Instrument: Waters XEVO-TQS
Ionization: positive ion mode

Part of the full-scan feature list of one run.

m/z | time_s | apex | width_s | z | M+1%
710.246 | 517 | 1.5e7 | 147 | - | -
445.821 | 517 | 1.2e7 | 115 | - | -
622.618 | 517 | 1.1e7 | 93 | - | -
534.093 | 520 | 2.1e7 | 194 | - | -
534.285 | 520 | 2.1e7 | 229 | - | -
533.773 | 520 | 1.6e7 | 144 | - | -
445.949 | 520 | 1.4e7 | 172 | - | -
710.502 | 520 | 1.4e7 | 90 | - | -
303.644 | 520 | 1.4e7 | 93 | - | -
665.760 | 520 | 1.2e7 | 87 | - | -
666.080 | 523 | 1.7e7 | 178 | - | -
489.989 | 523 | 1.7e7 | 178 | - | -
622.554 | 523 | 1.5e7 | 128 | - | -
446.205 | 523 | 1.5e7 | 169 | - | -
666.528 | 523 | 1.2e7 | 99 | - | -
446.461 | 523 | 1.1e7 | 70 | - | -
754.474 | 523 | 1.1e7 | 63 | - | -
178.678 | 523 | 9.2e6 | 19 | - | -
150.189 | 526 | 2.3e7 | 99 | - | -
622.234 | 526 | 2.2e7 | 169 | - | -
621.914 | 526 | 1.9e7 | 229 | - | -
490.245 | 526 | 1.8e7 | 232 | - | -
666.016 | 526 | 1.6e7 | 194 | - | -
252.557 | 526 | 1.5e7 | 140 | - | -
666.464 | 526 | 1.5e7 | 140 | - | -
446.333 | 526 | 1.3e7 | 147 | - | -
621.722 | 526 | 1.3e7 | 118 | - | -
446.397 | 526 | 1.2e7 | 96 | - | -
621.658 | 526 | 1.1e7 | 57 | - | -
490.629 | 526 | 1.1e7 | 32 | - | -
753.834 | 526 | 1.1e7 | 51 | - | -
446.077 | 529 | 1.7e7 | 166 | - | -
490.373 | 529 | 1.6e7 | 163 | - | -
489.797 | 529 | 1.6e7 | 175 | - | -
665.824 | 529 | 1.4e7 | 140 | - | -
446.013 | 529 | 1.3e7 | 156 | - | -
117.729 | 529 | 1.3e7 | 51 | - | -
754.218 | 529 | 1.2e7 | 93 | - | -
161.713 | 529 | 1.0e7 | 25 | - | -
578.260 | 533 | 2.1e7 | 204 | - | -
578.324 | 533 | 2.0e7 | 194 | - | -
118.049 | 533 | 1.8e7 | 137 | - | -
577.812 | 533 | 1.8e7 | 232 | - | -
489.925 | 533 | 1.6e7 | 194 | - | -
358.377 | 536 | 8.3e6 | 35 | - | -
622.298 | 539 | 1.8e7 | 223 | - | -
798.063 | 539 | 1.1e7 | 63 | - | -
750.954 | 542 | 1.3e7 | 57 | - | -
577.684 | 542 | 1.2e7 | 87 | - | -
179.190 | 545 | 1.2e7 | 47 | - | -
269.586 | 548 | 1.2e7 | 63 | - | -
402.163 | 552 | 1.4e7 | 276 | - | -
687.523 | 555 | 2.1e7 | 13 | - | -
687.331 | 558 | 2.9e7 | 22 | - | -
687.459 | 558 | 2.6e7 | 25 | - | -
687.395 | 558 | 2.5e7 | 117 | - | -
687.779 | 558 | 2.1e7 | 16 | - | -
687.971 | 558 | 1.9e7 | 13 | - | -
687.651 | 558 | 1.9e7 | 13 | - | -
687.587 | 558 | 1.9e7 | 13 | - | -
687.907 | 558 | 1.8e7 | 13 | - | -
687.843 | 558 | 1.8e7 | 13 | - | -
688.099 | 558 | 1.7e7 | 13 | - | -
798.511 | 561 | 2.7e7 | 16 | - | -
799.151 | 561 | 2.5e7 | 16 | - | -
799.407 | 561 | 2.4e7 | 13 | - | -
799.023 | 564 | 2.9e7 | 22 | - | -
762.219 | 564 | 2.8e7 | 19 | - | -
798.895 | 564 | 2.7e7 | 19 | - | -
798.831 | 564 | 2.7e7 | 16 | - | -
798.767 | 564 | 2.7e7 | 16 | - | -
798.703 | 564 | 2.6e7 | 16 | - | -
762.283 | 564 | 2.6e7 | 19 | - | -
798.639 | 564 | 2.4e7 | 16 | - | -
799.471 | 564 | 2.3e7 | 16 | - | -
798.575 | 564 | 2.3e7 | 19 | - | -
799.279 | 564 | 2.2e7 | 16 | - | -
799.215 | 564 | 2.2e7 | 13 | - | -
762.347 | 564 | 2.2e7 | 16 | - | -
799.535 | 564 | 2.1e7 | 13 | - | -
762.475 | 564 | 2.1e7 | 16 | - | -
762.411 | 564 | 1.9e7 | 19 | - | -
799.599 | 564 | 1.9e7 | 16 | - | -
835.826 | 571 | 2.9e7 | 16 | - | -
836.018 | 571 | 2.8e7 | 19 | - | -
835.762 | 571 | 2.8e7 | 19 | - | -
836.210 | 571 | 2.6e7 | 16 | - | -
836.146 | 571 | 2.5e7 | 13 | - | -
836.274 | 571 | 2.2e7 | 13 | - | -
836.338 | 571 | 2.0e7 | 13 | - | -
571.155 | 580 | 1.8e7 | 25 | - | -
571.027 | 580 | 1.7e7 | 28 | - | -
571.283 | 580 | 1.7e7 | 35 | - | -
570.003 | 583 | 2.9e7 | 38 | - | -
570.771 | 583 | 2.6e7 | 114 | - | -
570.899 | 583 | 2.5e7 | 35 | - | -
570.835 | 583 | 2.4e7 | 63 | - | -
569.939 | 583 | 2.4e7 | 60 | - | -
571.475 | 583 | 2.1e7 | 44 | - | -
571.411 | 583 | 2.1e7 | 32 | - | -
